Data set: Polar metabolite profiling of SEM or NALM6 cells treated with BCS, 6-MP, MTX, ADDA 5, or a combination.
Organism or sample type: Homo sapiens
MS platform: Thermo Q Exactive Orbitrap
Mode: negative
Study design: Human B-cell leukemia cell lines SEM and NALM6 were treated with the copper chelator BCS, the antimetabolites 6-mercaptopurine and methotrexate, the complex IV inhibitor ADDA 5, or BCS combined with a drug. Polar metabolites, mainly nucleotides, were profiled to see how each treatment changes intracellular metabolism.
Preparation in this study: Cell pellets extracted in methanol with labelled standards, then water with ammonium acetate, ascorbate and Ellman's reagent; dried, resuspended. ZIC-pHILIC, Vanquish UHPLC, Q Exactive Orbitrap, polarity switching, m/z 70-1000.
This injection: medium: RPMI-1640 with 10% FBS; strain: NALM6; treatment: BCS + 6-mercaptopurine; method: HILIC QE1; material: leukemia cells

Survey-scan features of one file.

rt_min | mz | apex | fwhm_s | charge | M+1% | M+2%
5.00 | 273.977 | 2.8e6 | 8 | - | - | -
5.00 | 347.043 | 2.7e6 | 14 | - | - | -
5.00 | 351.012 | 2.5e6 | 6 | 1 | 15 | -
5.00 | 416.948 | 2.4e6 | 6 | - | - | -
5.00 | 229.977 | 2.3e6 | 3 | - | - | -
5.00 | 350.010 | 2.3e6 | 6 | - | - | -
5.00 | 382.966 | 2.1e6 | 8 | - | - | -
5.00 | 391.034 | 2.0e6 | 4 | - | - | -
5.00 | 232.974 | 1.9e6 | 5 | - | - | -
5.00 | 380.987 | 1.9e6 | 6 | - | - | -
5.00 | 379.979 | 1.4e6 | 14 | - | - | -
5.00 | 449.075 | 1.4e6 | 11 | 1 | 25 | -
5.00 | 255.233 | 1.3e6 | 6 | - | - | -
5.00 | 231.990 | 1.3e6 | 6 | - | - | -
5.00 | 229.083 | 1.3e6 | 5 | - | - | -
5.00 | 261.981 | 1.3e6 | 11 | - | - | -
5.00 | 233.972 | 1.2e6 | 4 | - | - | -
5.00 | 213.060 | 1.2e6 | 16 | - | - | -
5.00 | 306.020 | 1.1e6 | 6 | - | - | -
5.00 | 148.044 | 1.1e6 | 13 | - | - | -
5.00 | 274.001 | 8.9e5 | 16 | - | - | -
5.00 | 378.971 | 7.6e5 | 28 | - | - | -
5.00 | 289.038 | 7.5e5 | 5 | - | - | -
5.00 | 247.968 | 7.4e5 | 5 | - | - | -
5.00 | 231.051 | 7.3e5 | 5 | - | - | -
5.00 | 383.978 | 6.6e5 | 8 | - | - | -
5.00 | 390.038 | 6.1e5 | 9 | - | - | -
5.00 | 153.020 | 5.7e5 | 19 | - | - | -
5.00 | 290.991 | 5.6e5 | 11 | - | - | -
5.00 | 458.903 | 5.5e5 | 9 | - | - | -
5.00 | 242.177 | 5.5e5 | 5 | - | - | -
5.00 | 225.052 | 5.4e5 | 11 | - | - | -
5.05 | 128.035 | 6.1e6 | 5 | - | - | -
5.05 | 283.265 | 7.7e5 | 13 | - | - | -
5.05 | 114.020 | 5.7e5 | 24 | - | - | -
5.05 | 111.995 | 4.6e5 | 16 | - | - | -
5.05 | 179.046 | 4.5e5 | 18 | - | - | -
5.07 | 303.975 | 2.0e6 | 11 | - | - | -
5.08 | 229.987 | 7.4e6 | 10 | - | - | -
5.08 | 364.991 | 6.7e6 | 4 | - | - | -
5.08 | 350.976 | 6.4e6 | 7 | - | - | -
5.08 | 276.988 | 5.5e6 | 4 | - | - | -
5.08 | 136.041 | 5.2e6 | 11 | 1 | 8 | -
5.08 | 260.993 | 3.8e6 | 5 | - | - | -
5.08 | 249.062 | 3.7e6 | 11 | 1 | 12 | -
5.08 | 426.938 | 3.4e6 | 4 | - | - | -
5.08 | 410.961 | 2.7e6 | 3 | - | - | -
5.08 | 275.980 | 2.7e6 | 10 | - | - | -
5.08 | 214.072 | 2.7e6 | 13 | - | - | -
5.08 | 759.970 | 2.4e6 | 18 | - | - | -
5.08 | 229.977 | 2.4e6 | 3 | - | - | -
5.08 | 122.991 | 2.4e6 | 19 | - | - | -
5.08 | 351.012 | 2.3e6 | 11 | - | - | -
5.08 | 277.944 | 2.2e6 | 3 | - | - | -
5.08 | 377.034 | 2.1e6 | 12 | - | - | -
5.08 | 261.967 | 2.1e6 | 3 | - | - | -
5.08 | 152.035 | 2.0e6 | 19 | - | - | -
5.08 | 170.010 | 1.9e6 | 19 | - | - | -
5.08 | 812.921 | 1.9e6 | 18 | 1 | 29 | -
5.08 | 173.009 | 1.6e6 | 10 | - | - | -
5.08 | 203.083 | 1.4e6 | 16 | - | - | -
5.08 | 232.974 | 1.4e6 | 10 | - | - | -
5.08 | 196.979 | 1.3e6 | 11 | - | - | -
5.08 | 200.018 | 1.2e6 | 18 | - | - | -
5.08 | 139.989 | 1.1e6 | 18 | - | - | -
5.08 | 98.743 | 1.1e6 | 11 | - | - | -
5.08 | 233.982 | 1.0e6 | 7 | - | - | -
5.08 | 201.088 | 1.0e6 | 18 | - | - | -
5.08 | 151.981 | 9.8e5 | 19 | - | - | -
5.08 | 94.981 | 9.6e5 | 18 | - | - | -
5.08 | 192.030 | 9.2e5 | 11 | - | - | -
5.08 | 140.035 | 8.6e5 | 24 | - | - | -
5.08 | 229.083 | 8.5e5 | 4 | - | - | -
5.08 | 200.998 | 8.3e5 | 32 | - | - | -
5.08 | 130.023 | 8.2e5 | 11 | - | - | -
5.08 | 294.994 | 7.9e5 | 3 | - | - | -
5.08 | 140.982 | 7.8e5 | 16 | - | - | -
5.08 | 144.030 | 7.8e5 | 46 | - | - | -
5.08 | 231.051 | 7.3e5 | 4 | - | - | -
5.08 | 293.176 | 7.1e5 | 5 | - | - | -
5.08 | 217.987 | 6.3e5 | 10 | - | - | -
5.08 | 365.976 | 6.1e5 | 6 | - | - | -
5.08 | 192.023 | 6.0e5 | 10 | - | - | -
5.08 | 153.067 | 5.5e5 | 10 | - | - | -
5.08 | 187.022 | 5.5e5 | 10 | - | - | -
5.08 | 113.025 | 5.5e5 | 19 | - | - | -
5.08 | 214.120 | 5.5e5 | 10 | - | - | -
5.08 | 153.031 | 5.3e5 | 62 | - | - | -
5.08 | 214.010 | 5.1e5 | 10 | - | - | -
5.08 | 761.968 | 5.0e5 | 10 | - | - | -
5.08 | 111.020 | 4.9e5 | 22 | - | - | -
5.10 | 367.007 | 1.3e6 | 11 | 1 | 18 | -
5.11 | 88.004 | 9.9e5 | 69 | - | - | -
5.11 | 349.014 | 5.4e5 | 8 | - | - | -
5.13 | 277.944 | 1.7e6 | 3 | - | - | -
5.13 | 593.980 | 6.2e5 | 18 | - | - | -
5.13 | 182.046 | 5.1e5 | 30 | - | - | -
5.19 | 272.003 | 3.6e6 | 11 | 1 | 15 | -
5.19 | 229.016 | 1.3e6 | 13 | - | - | -
5.19 | 277.944 | 1.2e6 | 3 | - | - | -
